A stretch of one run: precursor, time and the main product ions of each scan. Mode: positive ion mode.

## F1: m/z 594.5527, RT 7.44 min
145.1222 999
146.1228 131
217.1793 217
218.1886 82
289.2341 263
290.2386 111
362.2940 66
505.4022 72
577.4674 88
578.4670 80

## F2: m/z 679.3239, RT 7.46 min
337.1051 513
338.1096 115
339.1090 35
365.1360 999
366.1382 216
367.1397 51

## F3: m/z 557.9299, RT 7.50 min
133.0874 146
309.2787 999
310.2827 364
311.2898 137
353.3038 125
546.8827 327
547.3846 199
555.3934 308
555.8998 411
556.4006 193

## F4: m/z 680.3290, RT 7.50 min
337.1053 617
338.1074 122
339.1143 37
365.1365 999
366.1387 285
367.1386 42
368.1425 38

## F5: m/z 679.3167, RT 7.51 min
337.1055 490
338.1088 191
365.1364 999
366.1389 205
367.1384 36

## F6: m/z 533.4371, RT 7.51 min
177.1062 122
309.2789 999
310.2870 248
453.4045 134
457.3504 256
483.3233 130
524.8696 483
525.3713 243
525.8729 176
527.3517 520

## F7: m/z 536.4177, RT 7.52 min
196.0842 238
309.2775 999
310.2868 431
457.3488 211
524.8690 573
525.3647 220
527.3505 248
533.3867 417
533.8832 454
534.3912 440

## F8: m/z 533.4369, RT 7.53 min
254.1464 143
309.2785 999
310.2788 192
452.3929 168
524.8725 311
525.3705 161
527.3494 276
527.8530 259
528.3419 175
531.3801 140

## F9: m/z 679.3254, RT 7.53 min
337.1046 505
338.1084 86
339.1095 43
365.1359 999
366.1402 308
367.1440 35

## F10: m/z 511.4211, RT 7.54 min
283.1782 144
298.1660 123
309.2780 999
310.2830 165
502.8619 605
503.3583 157
503.8592 165
505.3372 411
505.8342 292
506.3327 131

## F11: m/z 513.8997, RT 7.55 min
133.0866 155
309.2779 999
310.2803 226
435.3604 109
502.8526 213
503.3592 242
505.3375 373
505.8400 173
511.3678 288
511.8723 354

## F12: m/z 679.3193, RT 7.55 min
337.1058 613
338.1095 155
365.1366 999
366.1392 249
367.1354 55

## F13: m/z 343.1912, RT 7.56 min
105.0347 497
125.0748 57
143.0907 50
163.0757 999
164.0790 235
165.0834 81
195.0444 78
283.9013 50
292.9536 52
294.0333 52

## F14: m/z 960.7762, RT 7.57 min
147.1187 54
221.1464 46
291.1800 52
301.8473 52
309.2793 999
310.2821 104
311.2833 73
365.1421 71
943.6607 63
944.6735 56

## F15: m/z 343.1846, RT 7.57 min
105.0341 636
119.0848 82
149.0593 79
163.0763 999
164.0816 110
221.1184 64
223.1378 67
241.0211 58
261.1159 58
322.1035 73

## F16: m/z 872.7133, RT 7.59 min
133.0844 113
309.2786 999
310.2815 280
311.2794 89
365.1328 92
366.1319 66
397.2343 66
421.3246 66
505.4339 71
855.6000 191

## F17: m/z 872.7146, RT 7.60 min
177.1094 85
265.1860 51
273.2523 60
309.2795 999
310.2834 196
311.2868 62
337.1015 60
595.3113 68
855.6058 134
856.6014 92

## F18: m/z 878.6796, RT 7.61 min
265.1083 360
267.1517 410
310.2861 344
312.2672 344
423.2327 377
595.3347 393
596.3301 491
678.7595 377
874.6350 999
875.6324 655

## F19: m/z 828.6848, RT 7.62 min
93.0724 50
115.1100 79
173.1531 63
175.1419 54
177.1199 52
309.2786 999
310.2806 240
311.2828 63
811.5751 105
825.9663 58

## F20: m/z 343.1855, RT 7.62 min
105.0328 401
106.0371 96
122.0845 54
124.1184 45
137.1021 47
163.0752 999
164.0792 129
165.0798 49
165.9813 54
240.2316 49

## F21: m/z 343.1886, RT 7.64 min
105.0329 487
106.0376 36
107.0534 46
135.0425 37
163.0748 999
164.0767 130
225.1602 36
243.1398 37
247.1711 39
313.2037 34

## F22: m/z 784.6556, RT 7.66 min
132.0443 90
199.1220 90
309.2789 999
310.2818 259
311.2958 86
337.1018 116
365.1356 116
767.5499 131
768.5575 98
769.5530 105

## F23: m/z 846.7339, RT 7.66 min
117.0927 478
159.1373 493
173.1545 999
175.1319 450
231.1950 506
289.2415 408
365.1412 450
678.8365 366
829.6190 914
829.6751 478

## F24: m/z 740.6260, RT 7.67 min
192.1479 61
307.2526 75
309.2785 999
310.2818 91
345.2336 63
453.2531 72
498.8354 72
723.5283 356
724.5369 182
725.5260 99

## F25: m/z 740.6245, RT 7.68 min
107.0885 133
133.0846 108
141.1141 100
265.1633 108
309.2797 999
310.2818 412
441.3600 86
723.5255 374
724.5350 89
725.5260 83

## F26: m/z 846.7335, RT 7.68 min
115.1100 550
117.0893 370
173.1543 640
213.1181 292
231.1950 999
233.1728 348
329.1530 314
540.9086 348
829.6416 460
830.6227 303

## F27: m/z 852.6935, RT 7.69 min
112.0853 646
215.1634 617
309.2774 646
329.1927 588
365.1360 999
439.9015 617
655.9914 646
748.3374 617
839.4482 705
851.0607 881

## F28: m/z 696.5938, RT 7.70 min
99.0445 65
117.0971 62
133.0863 129
147.1189 62
270.1920 58
309.2801 999
310.2809 196
381.1107 78
679.4927 180
680.5081 215

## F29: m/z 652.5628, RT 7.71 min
309.2786 239
310.2823 35
337.1046 999
338.1061 253
339.1064 69
635.4764 132
636.4713 64

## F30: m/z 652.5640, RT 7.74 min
337.1050 999
338.1077 212
339.1082 134
635.4890 32

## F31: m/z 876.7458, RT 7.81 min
221.1272 648
226.1787 567
283.2699 675
337.1054 837
338.1190 648
365.1328 864
384.1873 594
618.8059 648
859.6370 999
860.6168 729

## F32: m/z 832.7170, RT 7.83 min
103.0758 403
269.7251 438
337.1046 858
365.1447 631
403.2285 420
431.9443 456
523.3566 999
815.6191 788
816.6133 613
817.6168 596

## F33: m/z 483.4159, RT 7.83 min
105.0715 400
141.1143 999
171.1016 369
226.0952 446
240.1454 338
279.8226 323
329.3047 415
445.1339 323
463.3622 338
481.3952 446

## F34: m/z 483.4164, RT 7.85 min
141.1120 976
171.1030 790
177.1147 999
189.1090 720
227.1271 883
239.2400 767
286.2852 581
313.2783 604
395.2318 557
435.3763 743

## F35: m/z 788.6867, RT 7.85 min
265.1717 457
269.2812 528
279.2308 343
366.1417 371
465.0713 328
547.3320 357
590.3713 357
771.5798 999
772.5867 343
772.5991 614

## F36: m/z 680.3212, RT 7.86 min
337.1059 461
338.1097 90
365.1357 999
366.1410 270
367.1430 38

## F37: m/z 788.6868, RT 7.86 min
127.1467 324
133.0856 493
165.9607 337
168.1088 337
177.1061 363
232.9776 350
356.6566 363
357.2538 324
449.3169 389
771.5811 999

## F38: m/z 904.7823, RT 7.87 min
115.1126 383
146.0957 500
173.1568 999
231.1989 683
271.2224 366
337.0998 549
347.2747 666
367.2587 383
463.3661 383
826.5372 450

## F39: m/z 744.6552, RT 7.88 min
232.1832 248
313.3170 292
337.1001 495
357.3410 309
365.1393 292
379.2269 274
504.1248 248
727.5572 999
728.5432 477
729.5528 327

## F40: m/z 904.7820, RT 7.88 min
115.1128 816
117.0910 666
129.9871 450
173.1536 899
231.1904 832
337.1042 599
405.3427 416
887.6647 999
888.6622 450
901.6420 500

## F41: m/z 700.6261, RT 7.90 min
133.0864 381
163.0754 528
164.0766 186
221.1359 205
343.1507 466
357.3293 200
371.2184 181
459.2856 200
683.5305 999
684.5311 371

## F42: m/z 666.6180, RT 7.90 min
145.1215 999
146.1230 190
217.1804 485
289.2372 324
290.2440 69
362.2940 71
433.3539 94
505.3992 100
649.5303 117
650.5223 98

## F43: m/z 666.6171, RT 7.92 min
145.1228 999
146.1246 126
217.1796 252
289.2363 222
290.2395 68
361.2943 113
433.3534 55
577.4614 48
649.5260 107
650.5262 71

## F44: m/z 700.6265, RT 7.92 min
105.0336 300
117.0928 311
163.0751 932
313.3183 289
337.1020 366
343.1494 289
365.1416 388
683.5352 999
684.5328 632
685.5435 300

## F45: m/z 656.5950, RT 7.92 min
133.0822 230
177.1123 207
221.1391 189
313.3148 242
337.1069 443
338.1095 289
357.3306 213
639.5035 999
640.5071 467
641.5079 160

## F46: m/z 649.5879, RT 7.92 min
106.0396 35
145.1238 137
146.1270 36
307.1539 36
337.1049 999
338.1083 186
339.1078 36
365.1259 57
416.7661 35
647.4409 53

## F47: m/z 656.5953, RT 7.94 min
133.0869 137
177.1117 279
221.1364 142
265.1628 185
313.3084 256
338.1073 125
339.1156 205
639.5015 999
640.5050 634
641.5121 134

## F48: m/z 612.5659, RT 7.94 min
177.1119 150
221.1404 166
267.1547 162
313.3114 262
357.3372 147
371.2306 189
372.2343 158
595.4796 999
596.4837 409
597.4852 123

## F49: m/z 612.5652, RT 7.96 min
177.1126 120
221.1398 76
265.1641 112
269.2903 70
313.3092 131
314.3123 75
357.3374 67
371.2301 161
595.4772 999
596.4762 299

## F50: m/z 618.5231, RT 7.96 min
117.0906 388
203.1286 481
307.1445 407
308.2361 444
337.1024 999
351.2551 444
365.1241 573
579.3982 425
615.5102 500
616.3992 444

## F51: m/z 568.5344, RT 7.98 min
133.0860 93
177.1133 150
265.1677 72
313.3116 192
327.2004 174
357.3405 78
419.3737 67
551.4520 999
552.4561 358
553.4602 107

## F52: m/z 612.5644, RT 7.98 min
133.0820 188
177.1162 197
221.1338 183
313.3107 160
327.1996 133
337.1015 220
357.3372 156
371.2300 202
595.4794 999
596.4790 275

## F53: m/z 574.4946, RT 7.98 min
193.1137 315
337.1028 999
365.1442 630
366.1468 301
367.1328 301
371.0248 301
410.3011 328
500.7733 397
572.4512 301
572.5083 301

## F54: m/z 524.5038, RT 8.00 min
133.0845 172
177.1095 110
221.1419 79
265.1605 57
283.1752 197
313.3066 100
357.3300 64
507.4257 999
508.4296 272
509.4334 174

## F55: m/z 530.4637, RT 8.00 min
149.0616 999
167.1409 851
199.1136 999
205.1540 777
233.1748 777
239.1294 814
265.9634 962
269.2581 851
321.7963 814
461.2968 851

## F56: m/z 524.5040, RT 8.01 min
133.0856 117
177.1117 65
225.2581 124
283.1761 268
313.3118 50
314.3140 59
357.3352 80
507.4256 999
508.4279 386
509.4349 75

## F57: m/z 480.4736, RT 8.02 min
133.0848 179
141.1107 92
239.1473 298
240.1574 78
241.1536 85
313.3100 211
357.3401 70
463.3991 999
464.4012 252
465.3998 112

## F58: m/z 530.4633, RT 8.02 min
135.0957 874
155.1076 874
157.8857 832
177.0986 916
207.1207 958
209.0279 999
215.1722 583
245.1778 832
434.9488 791
513.4931 874

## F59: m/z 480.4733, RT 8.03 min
133.0852 184
141.1152 95
177.1110 95
221.1337 84
225.2615 54
239.1483 266
269.2807 68
313.3122 84
463.3986 999
464.4023 274

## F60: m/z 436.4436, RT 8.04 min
133.0853 118
151.0942 69
177.1107 71
195.1219 240
196.1257 78
269.2840 85
313.3135 80
375.3340 62
419.3724 999
420.3791 278

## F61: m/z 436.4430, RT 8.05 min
133.0843 165
177.1161 119
178.1107 73
195.1233 299
196.1271 137
313.3125 113
419.2903 79
419.3716 999
420.3746 423
421.3791 100

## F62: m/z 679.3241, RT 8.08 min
337.1062 563
338.1076 103
339.1122 52
365.1355 999
366.1389 305
367.1463 41

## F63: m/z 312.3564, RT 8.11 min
105.0353 543
107.9646 184
149.0604 999
155.1101 252
163.1121 223
275.1955 194
284.3033 184
288.7051 184
296.0343 194
296.3029 175

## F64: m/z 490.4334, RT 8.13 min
115.1122 442
117.0917 239
173.1545 631
243.1723 338
272.1993 239
301.2119 323
481.8692 999
482.3788 497
484.3547 845
484.8492 428

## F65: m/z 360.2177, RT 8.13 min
105.0335 491
106.0355 96
113.1466 30
163.0757 999
164.0789 127

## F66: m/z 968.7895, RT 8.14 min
103.0737 677
276.0769 741
348.2919 709
365.1358 709
534.3210 741
624.3427 806
627.8151 838
963.7478 999
964.7563 935
965.7169 935

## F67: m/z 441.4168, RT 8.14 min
105.0695 764
107.0868 509
135.1202 823
149.0936 686
181.8960 588
184.2093 450
189.1644 999
192.1371 490
233.1842 470
239.1481 470

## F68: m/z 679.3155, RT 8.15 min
337.1051 275
338.1072 82
365.1360 999
366.1410 208
367.1408 46

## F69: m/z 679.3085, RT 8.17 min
337.1051 437
338.1092 125
339.1071 31
365.1351 999
366.1399 221

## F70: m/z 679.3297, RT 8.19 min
337.1035 536
338.1076 189
365.1360 999
366.1390 372
367.1406 71
368.1544 39
672.9747 36

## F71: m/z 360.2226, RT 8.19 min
105.0334 348
163.0764 999
164.0787 105

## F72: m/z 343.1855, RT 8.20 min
105.0346 664
106.0366 62
163.0746 999
164.0775 124
165.0806 62
205.0855 72
319.0450 78
340.3906 75
341.2846 65
341.3948 75

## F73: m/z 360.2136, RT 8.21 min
82.9290 31
105.0339 299
106.0387 47
163.0754 999
164.0790 206

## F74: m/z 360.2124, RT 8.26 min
105.0328 450
106.0379 59
163.0754 999
164.0773 135

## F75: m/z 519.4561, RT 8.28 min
173.1544 268
175.1293 134
231.1951 228
269.7106 224
407.3224 181
510.8921 999
511.3972 539
511.8951 201
513.3745 169
513.8760 315

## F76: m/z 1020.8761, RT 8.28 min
115.1171 458
173.1529 999
174.1607 458
231.1948 437
233.1754 562
289.2352 811
337.0995 520
347.2646 562
365.1336 437
573.8267 458

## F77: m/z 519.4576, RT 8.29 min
115.1105 125
173.1516 358
174.1573 136
231.1954 255
269.7169 217
510.8922 999
511.3962 500
511.8907 178
513.3718 415
513.8689 200

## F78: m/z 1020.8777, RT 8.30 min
117.0862 244
173.1517 999
231.1947 595
349.8184 223
357.1447 223
471.8527 234
483.2006 244
705.3799 234
1003.7467 244
1018.6956 234

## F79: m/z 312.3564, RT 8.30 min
105.0329 415
149.0602 999
187.0642 433
209.1487 358
262.1254 415
267.9352 377
310.3201 358

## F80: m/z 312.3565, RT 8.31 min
94.0747 144
105.0342 237
149.0581 999
161.9865 144
207.1407 127
219.1300 115
272.2907 115
281.6977 115
310.1308 196
310.3183 104

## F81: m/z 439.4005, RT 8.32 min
107.0868 911
107.9645 676
133.0963 999
145.0977 676
163.1094 764
163.1501 970
174.1450 735
177.1065 735
421.3554 794
422.3409 764

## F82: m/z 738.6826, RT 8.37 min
145.1223 999
146.1272 115
217.1788 296
289.2372 528
290.2405 169
361.2859 232
433.3498 190
508.4150 118
721.5885 184
722.5903 112

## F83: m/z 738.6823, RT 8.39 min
145.1222 999
146.1262 117
217.1812 330
289.2379 430
290.2401 72
361.2943 180
433.3533 112
505.4082 87
721.5791 233
722.5854 83

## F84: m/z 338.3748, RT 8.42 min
139.1160 395
139.1488 416
156.1384 343
226.2162 385
254.2870 479
268.2567 500
303.3056 541
304.3062 728
321.3140 999
322.3128 437

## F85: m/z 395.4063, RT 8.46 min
105.0703 713
131.0863 910
133.1005 794
145.1002 999
149.1296 624
159.1163 785
255.2115 571
301.2890 482
337.1035 473
378.3336 589

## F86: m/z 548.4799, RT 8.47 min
173.1531 374
175.1302 217
185.1304 217
337.1026 231
539.9111 999
540.4177 802
540.9068 285
541.4201 279
542.3843 482
543.3802 346

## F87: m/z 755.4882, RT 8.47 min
115.1112 49
173.1559 55
185.1360 44
233.1050 49
337.1070 67
365.1351 999
366.1374 251
367.1376 52
385.2791 45
413.2688 65

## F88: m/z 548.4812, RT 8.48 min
117.0894 266
173.1536 580
269.7188 317
337.1035 375
539.9131 999
540.4163 571
540.9192 260
542.3903 479
542.8955 416
543.3878 257

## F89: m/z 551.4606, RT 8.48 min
173.1548 450
174.1555 397
272.1963 397
539.9129 999
540.4128 978
540.9186 774
542.3896 805
542.8921 471
548.4283 837
548.9279 937

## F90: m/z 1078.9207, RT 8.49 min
173.1534 666
251.1913 833
309.2212 833
311.9050 916
321.1225 999
337.1057 791
347.2905 874
578.8670 833
733.7671 874
837.5764 833

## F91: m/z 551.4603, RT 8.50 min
117.0910 303
173.1526 303
539.9121 786
540.4144 674
540.9186 437
542.3898 696
542.8927 792
548.4273 874
548.9272 999
549.4313 331

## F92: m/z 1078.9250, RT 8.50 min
117.0949 840
173.1548 840
249.2039 799
255.1934 840
337.1060 799
347.2722 919
365.1319 840
767.6703 999
769.7485 959
883.7504 879

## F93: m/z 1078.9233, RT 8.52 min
115.1120 817
159.1374 666
176.1343 787
216.9284 999
231.1933 696
337.1217 636
365.1282 787
402.1430 696
475.2318 636
635.8009 757

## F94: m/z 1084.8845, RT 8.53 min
101.0950 638
184.8925 527
288.9957 666
289.2526 611
365.1314 527
367.8229 611
406.3563 666
568.7615 555
1079.8241 722
1080.8235 999

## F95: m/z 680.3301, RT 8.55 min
337.1044 505
338.1063 118
365.1356 999
366.1394 295
367.1389 30

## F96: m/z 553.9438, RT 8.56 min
185.1385 130
232.2004 171
274.1935 134
359.2593 130
542.3829 282
542.8963 278
550.9073 745
551.4036 999
551.9063 176
552.3979 352

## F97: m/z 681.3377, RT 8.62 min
337.1052 405
338.1070 117
339.1110 39
365.1359 999
366.1400 263
367.1382 31

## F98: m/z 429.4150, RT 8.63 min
107.0857 795
109.1029 571
131.0842 754
157.1013 754
159.1143 550
173.1468 550
226.9476 550
393.3575 795
395.3657 550
411.3585 999

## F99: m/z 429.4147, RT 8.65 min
107.0873 646
119.0861 822
145.1020 734
155.0877 705
157.1120 646
171.1182 705
174.0112 705
261.0995 705
395.2392 675
427.3020 999

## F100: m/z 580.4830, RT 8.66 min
233.1747 234
337.1066 245
568.9344 377
569.4387 599
571.4091 445
571.9155 217
577.4514 856
577.9511 999
578.4483 479
578.9559 251

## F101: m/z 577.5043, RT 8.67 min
115.1105 286
117.0916 201
173.1528 267
337.1040 280
365.1363 277
568.9316 999
569.4357 534
569.9359 347
571.4135 274
571.9125 286

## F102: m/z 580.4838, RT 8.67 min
231.1975 278
568.9356 471
569.4306 377
569.9316 320
571.4060 707
571.9125 410
572.4092 287
577.4479 688
577.9518 759
578.4502 999

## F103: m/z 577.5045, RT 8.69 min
115.1114 185
173.1533 453
231.1938 247
269.7197 272
327.7614 169
568.9332 999
569.4338 832
569.9386 355
571.4127 270
571.9159 230

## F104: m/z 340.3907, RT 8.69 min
97.0992 72
105.0334 573
142.9788 69
163.0752 844
242.0343 69
307.2351 69
337.1060 65
338.1063 999

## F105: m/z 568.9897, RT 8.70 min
115.1137 547
117.0921 303
173.1533 999
231.1967 231
243.1760 277
269.7165 514
272.2001 290
289.2377 382
298.7388 445
347.2742 181

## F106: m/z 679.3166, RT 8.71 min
337.1054 520
338.1082 139
365.1361 999
366.1385 257
367.1392 37

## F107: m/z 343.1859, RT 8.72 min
105.0334 305
106.0387 37
133.0835 35
141.1164 47
163.0749 999
164.0770 277
166.0784 38
207.0921 37
240.2282 37
255.0535 45

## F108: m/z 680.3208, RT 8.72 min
337.1047 508
338.1088 146
339.1177 44
365.1360 999
366.1399 337
367.1465 47

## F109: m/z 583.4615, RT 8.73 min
214.1539 149
231.1966 106
571.9130 191
572.4184 125
579.9229 710
580.4288 999
580.9294 519
581.4294 257
581.4759 96
581.9327 110

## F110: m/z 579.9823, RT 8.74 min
173.1534 344
231.1962 189
568.9313 639
569.4333 422
569.9386 229
571.4095 279
571.9184 259
577.4485 864
577.9500 999
578.4498 312

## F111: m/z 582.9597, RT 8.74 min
173.1516 134
231.1944 77
243.1744 80
571.4083 149
571.9152 95
572.4144 82
579.9254 661
580.4288 999
580.9277 261
581.4315 181

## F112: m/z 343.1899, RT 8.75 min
105.0344 410
106.0381 86
107.9667 168
163.0755 999
164.0777 125
311.2210 78
325.2058 46
341.2631 78
341.3843 78

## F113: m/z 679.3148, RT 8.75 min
337.1047 661
338.1101 182
339.1149 44
365.1364 999
366.1403 339
367.1440 60
676.6004 35

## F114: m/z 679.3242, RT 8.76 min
243.0934 32
337.1046 696
338.1090 140
365.1370 999
366.1396 271
367.1457 64

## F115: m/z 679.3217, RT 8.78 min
337.1056 418
338.1075 117
365.1361 999
366.1395 211

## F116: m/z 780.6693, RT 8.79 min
173.1511 375
231.1973 210
233.1708 193
283.2631 193
337.1043 188
365.1366 999
366.1427 282
772.5699 199
777.9673 188
778.6702 337

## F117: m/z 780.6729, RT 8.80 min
115.1111 223
117.0892 167
173.1577 324
233.1739 195
255.2291 223
337.0995 229
365.1371 999
366.1399 508
429.2816 184
778.6736 313

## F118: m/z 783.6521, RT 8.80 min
115.1106 309
173.1520 207
337.1049 144
365.1366 681
366.1399 288
772.0817 144
780.5919 940
781.0952 999
781.5958 779
782.0938 300

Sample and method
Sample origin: Homo sapiens
Instrument: maXis
Preparation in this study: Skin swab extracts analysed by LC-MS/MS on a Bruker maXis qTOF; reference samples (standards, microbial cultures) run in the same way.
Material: skin swab
Data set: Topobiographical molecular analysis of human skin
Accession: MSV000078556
